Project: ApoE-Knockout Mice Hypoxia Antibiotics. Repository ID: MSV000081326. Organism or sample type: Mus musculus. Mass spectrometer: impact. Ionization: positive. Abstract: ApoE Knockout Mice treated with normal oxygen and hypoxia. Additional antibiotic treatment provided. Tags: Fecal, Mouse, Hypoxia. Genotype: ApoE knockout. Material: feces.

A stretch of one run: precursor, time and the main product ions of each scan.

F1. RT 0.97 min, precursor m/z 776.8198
| Peak m/z | Abund |
| --- | --- |
| 274.092 | 100 |
| 197.044 | 37 |
| 292.101 | 27 |
| 167.034 | 26 |
| 605.313 | 25 |
| 121.028 | 24 |
| 399.186 | 22 |
| 204.086 | 20 |
| 606.312 | 18 |
| 516.264 | 18 |
| 179.035 | 16 |
| 256.080 | 16 |
| 417.193 | 16 |
| 138.054 | 15 |
| 229.118 | 14 |
| 498.257 | 13 |
| 126.053 | 12 |
| 275.094 | 12 |

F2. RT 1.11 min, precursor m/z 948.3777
| Peak m/z | Abund |
| --- | --- |
| 274.092 | 100 |
| 204.087 | 49 |
| 167.035 | 27 |
| 731.323 | 21 |
| 292.103 | 20 |
| 186.075 | 18 |
| 256.079 | 17 |
| 217.116 | 17 |
| 168.064 | 15 |
| 732.326 | 15 |
| 603.303 | 14 |
| 366.133 | 14 |
| 713.303 | 11 |
| 197.044 | 11 |
| 126.053 | 10 |
| 226.070 | 10 |
| 470.198 | 10 |
| 215.054 | 10 |

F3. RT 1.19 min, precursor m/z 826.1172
| Peak m/z | Abund |
| --- | --- |
| 622.029 | 100 |
| 188.070 | 52 |
| 623.032 | 14 |
| 205.096 | 12 |
| 146.062 | 7 |
| 624.035 | 6 |
| 189.073 | 5 |
| 204.086 | 4 |
| 274.097 | 3 |
| 168.067 | 3 |
| 138.053 | 3 |
| 540.006 | 3 |
| 621.865 | 3 |
| 206.098 | 2 |
| 147.066 | 2 |
| 477.986 | 2 |
| 126.058 | 2 |

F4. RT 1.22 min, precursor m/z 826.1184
| Peak m/z | Abund |
| --- | --- |
| 622.027 | 100 |
| 188.070 | 59 |
| 623.031 | 14 |
| 205.097 | 13 |
| 189.075 | 6 |
| 146.061 | 5 |
| 624.035 | 4 |
| 204.087 | 3 |
| 206.098 | 3 |
| 144.079 | 3 |
| 138.047 | 2 |

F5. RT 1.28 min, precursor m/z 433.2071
| Peak m/z | Abund |
| --- | --- |
| 188.071 | 100 |
| 146.060 | 36 |
| 189.074 | 22 |
| 205.098 | 18 |
| 199.073 | 7 |
| 142.063 | 6 |
| 116.074 | 6 |
| 203.082 | 6 |
| 118.062 | 5 |
| 183.104 | 5 |
| 187.142 | 5 |
| 241.050 | 5 |
| 173.141 | 4 |
| 229.161 | 4 |
| 227.115 | 4 |
| 283.176 | 4 |
| 112.089 | 4 |
| 132.989 | 4 |

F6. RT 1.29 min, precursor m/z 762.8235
| Peak m/z | Abund |
| --- | --- |
| 274.091 | 100 |
| 292.100 | 43 |
| 442.230 | 35 |
| 167.032 | 30 |
| 204.088 | 30 |
| 186.075 | 30 |
| 197.044 | 30 |
| 232.083 | 27 |
| 577.319 | 27 |
| 126.054 | 25 |
| 138.053 | 20 |
| 168.064 | 20 |
| 371.188 | 19 |
| 424.217 | 18 |
| 172.063 | 18 |
| 214.074 | 18 |
| 275.093 | 18 |
| 366.167 | 16 |

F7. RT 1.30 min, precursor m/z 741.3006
| Peak m/z | Abund |
| --- | --- |
| 274.090 | 100 |
| 229.120 | 53 |
| 292.104 | 43 |
| 306.165 | 40 |
| 534.277 | 36 |
| 138.055 | 33 |
| 204.089 | 31 |
| 167.034 | 26 |
| 197.048 | 23 |
| 275.096 | 23 |
| 186.074 | 23 |
| 219.131 | 21 |
| 189.090 | 19 |
| 100.077 | 18 |
| 201.120 | 17 |
| 215.057 | 17 |
| 256.081 | 17 |
| 737.351 | 17 |

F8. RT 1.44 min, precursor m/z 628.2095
| Peak m/z | Abund |
| --- | --- |
| 324.138 | 100 |
| 307.110 | 70 |
| 175.086 | 47 |
| 189.071 | 46 |
| 191.085 | 32 |
| 174.057 | 32 |
| 106.065 | 30 |
| 325.138 | 27 |
| 160.041 | 24 |
| 134.061 | 24 |
| 147.090 | 23 |
| 368.130 | 22 |
| 192.062 | 22 |
| 308.113 | 20 |
| 279.121 | 18 |
| 262.090 | 15 |
| 132.084 | 15 |
| 151.083 | 13 |

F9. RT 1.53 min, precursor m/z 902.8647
| Peak m/z | Abund |
| --- | --- |
| 204.086 | 100 |
| 203.104 | 46 |
| 791.377 | 33 |
| 366.136 | 31 |
| 138.054 | 29 |
| 324.137 | 27 |
| 571.264 | 24 |
| 274.095 | 22 |
| 163.062 | 22 |
| 167.034 | 20 |
| 589.248 | 19 |
| 126.056 | 19 |
| 205.088 | 18 |
| 497.726 | 18 |
| 186.076 | 17 |
| 273.116 | 16 |
| 168.065 | 16 |
| 187.085 | 16 |

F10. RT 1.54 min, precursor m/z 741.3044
| Peak m/z | Abund |
| --- | --- |
| 274.092 | 100 |
| 534.275 | 47 |
| 197.045 | 34 |
| 167.034 | 34 |
| 292.100 | 33 |
| 229.118 | 25 |
| 204.087 | 23 |
| 121.028 | 23 |
| 535.273 | 23 |
| 306.167 | 22 |
| 186.076 | 19 |
| 179.035 | 19 |
| 214.071 | 18 |
| 275.094 | 17 |
| 256.082 | 16 |
| 189.087 | 15 |
| 215.052 | 15 |
| 324.134 | 14 |

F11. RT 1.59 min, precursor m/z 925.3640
| Peak m/z | Abund |
| --- | --- |
| 324.137 | 100 |
| 274.093 | 60 |
| 307.109 | 57 |
| 534.278 | 46 |
| 204.086 | 39 |
| 368.127 | 27 |
| 292.104 | 24 |
| 174.060 | 23 |
| 186.077 | 22 |
| 325.142 | 19 |
| 175.086 | 17 |
| 168.066 | 17 |
| 326.135 | 17 |
| 306.166 | 17 |
| 138.056 | 16 |
| 535.279 | 16 |
| 366.138 | 16 |
| 191.083 | 12 |

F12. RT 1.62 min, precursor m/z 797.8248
| Peak m/z | Abund |
| --- | --- |
| 274.091 | 100 |
| 316.102 | 54 |
| 167.034 | 43 |
| 605.313 | 41 |
| 204.087 | 31 |
| 186.077 | 28 |
| 399.187 | 26 |
| 197.042 | 26 |
| 126.055 | 24 |
| 179.032 | 23 |
| 121.027 | 22 |
| 516.263 | 22 |
| 292.102 | 21 |
| 196.060 | 20 |
| 256.079 | 19 |
| 498.258 | 18 |
| 214.072 | 17 |
| 275.095 | 17 |

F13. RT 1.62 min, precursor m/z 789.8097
| Peak m/z | Abund |
| --- | --- |
| 274.092 | 100 |
| 344.180 | 42 |
| 167.033 | 26 |
| 631.293 | 24 |
| 275.096 | 23 |
| 197.045 | 18 |
| 204.087 | 17 |
| 232.077 | 16 |
| 186.076 | 16 |
| 256.077 | 16 |
| 292.102 | 15 |
| 227.101 | 15 |
| 126.055 | 14 |
| 345.184 | 13 |
| 179.036 | 12 |
| 196.061 | 11 |
| 168.067 | 11 |
| 431.209 | 11 |

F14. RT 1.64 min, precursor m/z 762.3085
| Peak m/z | Abund |
| --- | --- |
| 274.091 | 100 |
| 316.104 | 67 |
| 534.276 | 44 |
| 204.087 | 43 |
| 179.034 | 32 |
| 167.033 | 31 |
| 189.086 | 29 |
| 197.043 | 26 |
| 306.166 | 26 |
| 292.103 | 23 |
| 201.124 | 23 |
| 168.066 | 22 |
| 186.075 | 21 |
| 334.109 | 21 |
| 214.069 | 20 |
| 151.041 | 20 |
| 196.061 | 19 |
| 256.079 | 18 |

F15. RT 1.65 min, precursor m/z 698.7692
| Peak m/z | Abund |
| --- | --- |
| 274.091 | 100 |
| 204.087 | 46 |
| 167.034 | 41 |
| 292.103 | 29 |
| 275.097 | 28 |
| 197.043 | 26 |
| 126.054 | 23 |
| 316.131 | 22 |
| 186.078 | 20 |
| 121.029 | 19 |
| 232.080 | 19 |
| 449.205 | 17 |
| 214.071 | 17 |
| 446.260 | 15 |
| 247.112 | 15 |
| 138.057 | 14 |
| 196.061 | 13 |
| 151.038 | 12 |

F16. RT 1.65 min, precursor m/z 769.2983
| Peak m/z | Abund |
| --- | --- |
| 274.093 | 100 |
| 179.035 | 49 |
| 204.086 | 43 |
| 358.113 | 35 |
| 182.045 | 27 |
| 167.034 | 25 |
| 318.133 | 24 |
| 376.125 | 21 |
| 300.121 | 21 |
| 189.124 | 20 |
| 399.187 | 20 |
| 197.045 | 20 |
| 371.187 | 20 |
| 238.072 | 19 |
| 506.245 | 19 |
| 186.076 | 19 |
| 121.029 | 17 |
| 126.053 | 16 |

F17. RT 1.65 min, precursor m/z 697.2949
| Peak m/z | Abund |
| --- | --- |
| 274.092 | 100 |
| 292.102 | 30 |
| 197.045 | 27 |
| 167.033 | 27 |
| 204.087 | 20 |
| 126.054 | 19 |
| 256.081 | 19 |
| 186.076 | 17 |
| 179.033 | 16 |
| 316.134 | 16 |
| 449.205 | 15 |
| 228.132 | 13 |
| 366.135 | 12 |
| 215.054 | 12 |
| 247.112 | 12 |
| 446.259 | 12 |
| 214.073 | 11 |
| 275.095 | 11 |

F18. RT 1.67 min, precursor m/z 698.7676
| Peak m/z | Abund |
| --- | --- |
| 274.092 | 100 |
| 167.034 | 30 |
| 292.101 | 24 |
| 204.085 | 23 |
| 247.111 | 22 |
| 197.044 | 19 |
| 186.076 | 18 |
| 449.205 | 16 |
| 316.132 | 16 |
| 275.094 | 13 |
| 126.054 | 12 |
| 121.028 | 12 |
| 185.092 | 12 |
| 179.033 | 10 |
| 215.055 | 10 |
| 256.081 | 10 |
| 228.133 | 9 |
| 366.137 | 9 |

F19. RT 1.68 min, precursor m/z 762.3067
| Peak m/z | Abund |
| --- | --- |
| 274.091 | 100 |
| 316.102 | 74 |
| 534.275 | 48 |
| 179.034 | 47 |
| 204.087 | 32 |
| 186.076 | 28 |
| 197.046 | 27 |
| 167.034 | 27 |
| 229.117 | 24 |
| 306.166 | 20 |
| 334.113 | 20 |
| 292.102 | 19 |
| 196.061 | 16 |
| 121.028 | 16 |
| 126.055 | 15 |
| 256.081 | 15 |
| 399.185 | 15 |
| 417.199 | 14 |

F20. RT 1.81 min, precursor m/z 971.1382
| Peak m/z | Abund |
| --- | --- |
| 622.029 | 100 |
| 350.117 | 31 |
| 106.065 | 19 |
| 192.048 | 17 |
| 174.055 | 15 |
| 160.043 | 14 |
| 623.031 | 12 |
| 351.119 | 5 |
| 333.091 | 4 |
| 211.072 | 3 |
| 193.052 | 3 |
| 175.059 | 2 |
| 191.082 | 2 |
| 305.094 | 2 |

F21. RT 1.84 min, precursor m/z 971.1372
| Peak m/z | Abund |
| --- | --- |
| 622.029 | 100 |
| 350.116 | 33 |
| 106.065 | 23 |
| 192.048 | 21 |
| 174.055 | 18 |
| 623.030 | 15 |
| 160.043 | 14 |
| 351.118 | 7 |
| 333.089 | 4 |
| 193.052 | 3 |
| 211.071 | 3 |
| 191.082 | 3 |
| 107.067 | 3 |
| 305.095 | 2 |
| 352.117 | 2 |
| 624.035 | 2 |
| 164.053 | 2 |

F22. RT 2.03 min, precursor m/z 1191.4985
| Peak m/z | Abund |
| --- | --- |
| 462.267 | 100 |
| 480.277 | 66 |
| 498.288 | 57 |
| 463.269 | 27 |
| 481.280 | 23 |
| 499.290 | 19 |
| 516.298 | 13 |
| 1013.577 | 12 |
| 1031.587 | 12 |
| 337.252 | 9 |
| 1014.581 | 8 |
| 1111.547 | 8 |
| 1032.592 | 8 |
| 464.267 | 7 |
| 478.263 | 5 |
| 160.042 | 5 |
| 1033.586 | 4 |
| 482.277 | 4 |

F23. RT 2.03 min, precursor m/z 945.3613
| Peak m/z | Abund |
| --- | --- |
| 160.043 | 100 |
| 350.116 | 46 |
| 462.267 | 22 |
| 191.081 | 10 |
| 480.277 | 10 |
| 351.118 | 9 |
| 161.045 | 6 |
| 463.268 | 6 |
| 498.286 | 5 |
| 337.251 | 4 |
| 162.039 | 3 |
| 352.114 | 3 |
| 481.280 | 2 |
| 865.407 | 2 |
| 114.036 | 2 |

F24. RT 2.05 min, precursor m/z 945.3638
| Peak m/z | Abund |
| --- | --- |
| 160.043 | 100 |
| 350.116 | 52 |
| 462.266 | 29 |
| 480.275 | 12 |
| 191.081 | 11 |
| 463.270 | 11 |
| 351.118 | 9 |
| 161.045 | 9 |
| 337.252 | 6 |
| 498.285 | 6 |
| 162.038 | 5 |
| 481.278 | 4 |
| 114.037 | 3 |
| 464.268 | 3 |
| 865.405 | 2 |
| 352.117 | 2 |
| 499.286 | 2 |

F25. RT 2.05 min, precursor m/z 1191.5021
| Peak m/z | Abund |
| --- | --- |
| 462.266 | 100 |
| 498.287 | 65 |
| 480.277 | 64 |
| 463.269 | 30 |
| 481.280 | 19 |
| 499.289 | 15 |
| 516.297 | 14 |
| 337.252 | 12 |
| 1013.577 | 12 |
| 1031.584 | 11 |
| 464.267 | 8 |
| 1111.544 | 8 |
| 1032.592 | 7 |
| 500.288 | 7 |
| 517.302 | 6 |
| 1014.582 | 6 |
| 1112.545 | 6 |
| 482.278 | 6 |

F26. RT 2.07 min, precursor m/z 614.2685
| Peak m/z | Abund |
| --- | --- |
| 462.266 | 100 |
| 337.251 | 41 |
| 463.269 | 32 |
| 480.275 | 16 |
| 319.240 | 15 |
| 338.254 | 10 |
| 227.142 | 10 |
| 126.021 | 9 |
| 208.064 | 8 |
| 464.266 | 7 |
| 241.194 | 6 |
| 227.176 | 5 |
| 209.132 | 5 |
| 320.246 | 5 |
| 199.148 | 5 |
| 498.286 | 5 |
| 481.278 | 5 |
| 213.163 | 4 |

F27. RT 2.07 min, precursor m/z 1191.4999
| Peak m/z | Abund |
| --- | --- |
| 462.266 | 100 |
| 480.277 | 92 |
| 498.287 | 67 |
| 463.270 | 41 |
| 481.280 | 28 |
| 337.250 | 20 |
| 499.291 | 20 |
| 1013.577 | 19 |
| 516.298 | 18 |
| 1031.584 | 12 |
| 1014.583 | 12 |
| 1111.542 | 11 |
| 1032.591 | 11 |
| 464.267 | 10 |
| 482.278 | 8 |
| 517.306 | 6 |
| 500.286 | 6 |
| 1112.551 | 6 |

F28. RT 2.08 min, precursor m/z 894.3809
| Peak m/z | Abund |
| --- | --- |
| 462.267 | 100 |
| 480.277 | 50 |
| 463.269 | 30 |
| 337.250 | 29 |
| 498.289 | 25 |
| 319.243 | 15 |
| 481.278 | 14 |
| 499.294 | 12 |
| 338.251 | 12 |
| 464.271 | 11 |
| 126.020 | 10 |
| 516.290 | 9 |
| 379.160 | 7 |
| 126.061 | 7 |
| 320.247 | 7 |
| 229.164 | 6 |
| 377.141 | 6 |
| 475.248 | 6 |

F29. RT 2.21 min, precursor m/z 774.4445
| Peak m/z | Abund |
| --- | --- |
| 462.266 | 100 |
| 480.277 | 31 |
| 463.269 | 28 |
| 337.251 | 26 |
| 498.286 | 12 |
| 481.279 | 10 |
| 464.268 | 10 |
| 338.255 | 8 |
| 319.241 | 7 |
| 126.022 | 6 |
| 227.141 | 4 |
| 516.295 | 3 |
| 499.290 | 3 |
| 208.062 | 3 |
| 482.279 | 3 |
| 209.132 | 3 |
| 213.163 | 2 |
| 320.245 | 2 |

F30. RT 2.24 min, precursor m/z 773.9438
| Peak m/z | Abund |
| --- | --- |
| 462.266 | 100 |
| 463.269 | 30 |
| 337.251 | 29 |
| 480.277 | 24 |
| 464.266 | 9 |
| 498.283 | 8 |
| 338.257 | 8 |
| 319.241 | 8 |
| 481.281 | 8 |
| 227.141 | 5 |
| 209.133 | 5 |
| 208.062 | 4 |
| 516.297 | 4 |
| 126.021 | 3 |
| 499.293 | 3 |
| 227.181 | 3 |
| 213.163 | 3 |
| 320.239 | 2 |
